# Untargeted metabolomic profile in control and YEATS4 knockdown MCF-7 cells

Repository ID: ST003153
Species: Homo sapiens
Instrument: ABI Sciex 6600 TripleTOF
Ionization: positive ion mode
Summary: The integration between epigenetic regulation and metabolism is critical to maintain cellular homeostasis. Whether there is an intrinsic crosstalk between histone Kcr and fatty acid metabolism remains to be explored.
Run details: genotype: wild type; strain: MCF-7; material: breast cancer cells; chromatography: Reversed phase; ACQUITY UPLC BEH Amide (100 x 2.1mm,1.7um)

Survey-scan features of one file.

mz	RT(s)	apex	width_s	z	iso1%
180.094	456	1.9e3	4	-	-
177.963	456	1.9e3	12	-	-
277.085	456	1.9e3	3	-	-
770.319	456	1.7e3	4	-	-
518.279	456	1.6e3	5	2	60
634.141	456	1.5e3	4	-	-
80.975	456	5.2e3	18	-	-
536.190	456	3.5e3	21	-	-
505.162	456	3.0e3	4	-	-
347.088	456	1.6e3	11	-	-
587.118	456	1.6e3	3	-	-
543.123	457	3.0e3	5	-	-
962.434	457	2.2e3	4	-	-
146.986	458	8.0e3	13	-	-
194.052	458	3.4e3	2	-	-
250.995	458	2.1e3	6	-	-
449.105	458	2.1e3	12	-	-
118.924	458	1.7e3	12	-	-
104.110	458	1.3e4	14	1	10
158.956	458	2.1e3	7	-	-
390.145	458	2.1e3	7	-	-
610.208	458	2.0e3	22	-	-
794.203	458	1.8e3	13	-	-
537.185	458	1.8e3	6	-	-
389.136	459	1.5e4	12	-	-
611.126	459	7.1e3	14	-	-
551.229	459	5.2e3	5	-	-
366.035	459	4.8e3	15	-	-
450.038	459	3.7e3	15	-	-
203.053	459	3.2e3	6	-	-
395.086	459	2.3e3	8	-	-
911.984	459	2.0e3	2	-	-
633.110	459	1.8e3	8	-	-
282.051	459	9.2e3	15	-	-
645.355	459	8.5e3	2	-	-
487.118	459	3.8e3	12	-	-
266.073	459	3.7e3	5	-	-
364.719	459	3.6e3	6	-	-
518.149	459	2.4e3	13	-	-
228.089	459	2.0e3	4	-	-
386.131	459	1.6e3	7	-	-
789.212	460	2.5e3	4	-	-
767.230	460	2.5e3	4	-	-
518.159	460	1.9e3	7	-	-
245.068	460	1.9e3	7	-	-
225.219	460	1.9e3	11	-	-
601.067	460	1.8e3	14	-	-
592.188	461	4.4e3	7	-	-
451.164	461	2.6e3	15	-	-
588.104	461	2.2e3	8	-	-
466.007	461	2.1e3	6	-	-
847.216	461	1.9e3	15	-	-
294.593	461	1.9e3	7	-	-
785.145	461	1.5e3	5	-	-
915.824	461	1.5e3	2	-	-
102.093	461	1.5e3	4	-	-
301.166	461	1.5e3	6	-	-
222.037	461	6.0e3	15	-	-
207.065	461	5.1e3	10	-	-
451.159	461	4.5e3	4	-	-
430.058	461	2.2e3	15	-	-
915.660	461	1.9e3	2	-	-
812.047	461	1.6e3	5	-	-
811.842	462	5.7e3	3	-	-
629.180	462	4.9e3	4	-	-
187.086	462	4.5e3	4	-	-
120.106	462	3.7e3	9	-	-
811.435	462	3.7e3	3	-	-
811.643	462	3.2e3	5	-	-
1014.306	462	2.3e3	3	-	-
417.993	462	2.2e3	12	-	-
167.073	462	2.1e3	15	-	-
812.241	462	2.0e3	3	-	-
287.033	462	1.6e3	9	-	-
438.725	463	1.3e4	3	-	-
607.191	463	1.3e4	4	-	-
446.100	463	7.3e3	2	-	-
876.442	463	5.5e3	2	-	-
370.159	463	5.3e3	3	-	-
284.044	463	3.7e3	14	-	-
126.007	463	2.5e3	17	-	-
390.139	463	2.4e3	15	-	-
465.127	463	1.7e3	5	-	-
234.919	463	1.7e3	8	-	-
1064.012	463	1.7e3	3	-	-
228.090	463	2.6e3	4	-	-
555.177	463	2.5e3	12	-	-
509.102	463	1.7e3	11	-	-
1074.557	464	7.6e3	2	-	-
208.176	464	3.9e3	4	-	-
633.113	464	3.1e3	5	-	-
71.075	464	2.8e3	14	-	-
349.089	464	2.7e3	7	-	-
610.080	464	2.0e3	4	-	-
298.106	464	1.6e3	7	-	-
320.010	464	6.5e3	14	-	-
83.013	464	4.6e3	4	-	-
340.038	464	3.0e3	6	-	-
583.173	464	1.7e3	9	-	-
406.160	465	6.1e3	4	-	-
645.156	465	4.4e3	6	-	-
286.097	465	3.4e3	12	-	-
837.287	465	2.5e3	2	-	-
326.031	465	1.8e3	5	-	-
503.086	465	1.7e3	7	-	-
746.129	465	1.7e3	5	-	-
327.027	465	1.6e3	3	-	-
654.210	466	7.8e3	4	1	36
708.289	466	3.2e3	8	-	-
645.165	466	3.0e3	6	-	-
487.127	466	2.6e3	7	-	-
973.254	466	2.2e3	9	-	-
329.017	466	1.7e3	62	-	-
327.612	466	6.9e3	4	2	32
415.235	466	3.1e3	3	-	-
588.098	466	1.7e3	2	-	-
225.080	466	1.5e3	7	-	-
627.162	466	1.5e3	12	-	-
537.187	467	2.5e3	6	-	-
640.070	467	1.8e3	6	-	-
608.109	467	1.6e3	4	-	-
469.169	467	1.5e3	3	-	-
196.959	467	1.5e3	32	-	-
177.967	467	1.5e3	4	-	-
1054.229	468	1.4e4	7	-	-
1053.622	468	1.4e4	3	1	60
1054.431	468	1.2e4	6	-	-
878.358	468	9.9e3	4	-	-
878.855	468	5.1e3	4	-	-
342.032	468	4.0e3	9	-	-
136.934	468	3.5e3	7	-	-
1058.437	468	2.3e3	5	-	-
325.058	468	1.9e3	13	-	-
556.166	468	1.6e3	6	-	-
1054.027	468	1.4e4	8	-	-
1053.631	468	1.2e4	6	1	69
878.188	468	7.5e3	4	2	100
1053.425	468	4.0e3	4	-	-
879.026	468	3.7e3	4	-	-
1058.229	468	3.5e3	7	-	-
335.078	468	3.4e3	13	-	-
946.120	468	3.0e3	2	-	-
766.099	468	2.9e3	4	-	-
604.049	468	2.6e3	2	-	-
622.059	468	2.3e3	4	-	-
582.190	468	1.9e3	7	-	-
549.184	468	1.5e3	3	-	-
275.577	469	8.2e3	4	2	28
399.161	469	7.9e3	10	-	-
667.102	469	7.4e3	2	-	-
326.068	469	6.0e3	6	-	-
372.559	469	5.7e3	4	-	-
409.102	469	3.7e3	2	-	-
665.150	469	3.1e3	13	-	-
674.102	469	2.6e3	3	1	41
381.104	469	2.3e3	3	-	-
834.216	469	2.2e3	7	-	-
819.234	469	1.9e3	4	-	-
651.136	469	9.7e3	6	1	35
538.150	469	4.8e3	4	1	35
1057.697	469	3.8e3	3	-	-
611.294	469	3.7e3	5	-	-
1017.206	469	3.0e3	6	1	39
269.578	469	2.8e3	5	-	-
1040.230	469	2.6e3	7	1	48
673.103	469	2.5e3	4	-	-
1076.279	469	1.9e3	3	1	65
156.082	470	9.7e3	12	-	-
878.522	470	9.2e3	6	-	-
1057.822	470	8.7e3	2	-	-
308.593	470	8.5e3	6	-	-
577.673	470	4.8e3	2	3	78
242.570	470	4.4e3	3	-	-
815.978	470	3.4e3	4	-	-
878.024	470	2.2e3	6	-	-
1001.195	470	2.2e3	2	-	-
1054.838	470	2.2e3	6	-	-
544.326	470	1.5e3	3	-	-
669.106	471	1.0e4	5	1	25
818.239	471	6.1e3	7	1	36
645.321	471	5.3e3	3	-	-
565.159	471	3.8e3	8	1	31
688.082	471	2.8e3	4	1	43
834.203	471	2.7e3	6	-	-
152.061	471	1.5e3	8	-	-
716.292	471	3.8e3	2	-	-
204.161	471	3.5e3	7	-	-
568.161	471	3.2e3	10	1	37
551.156	471	1.9e3	7	-	-
244.050	471	1.8e3	5	-	-
653.148	471	1.5e3	6	-	-
927.194	471	1.5e3	4	-	-
429.055	472	6.8e3	27	-	-
749.114	472	3.8e3	9	-	-
310.098	472	2.2e3	20	-	-
1094.767	472	4.7e3	3	-	-
1094.370	472	4.2e3	3	-	-
1176.617	472	2.6e3	4	-	-
332.575	472	2.4e3	4	-	-
691.094	472	2.3e3	8	-	-
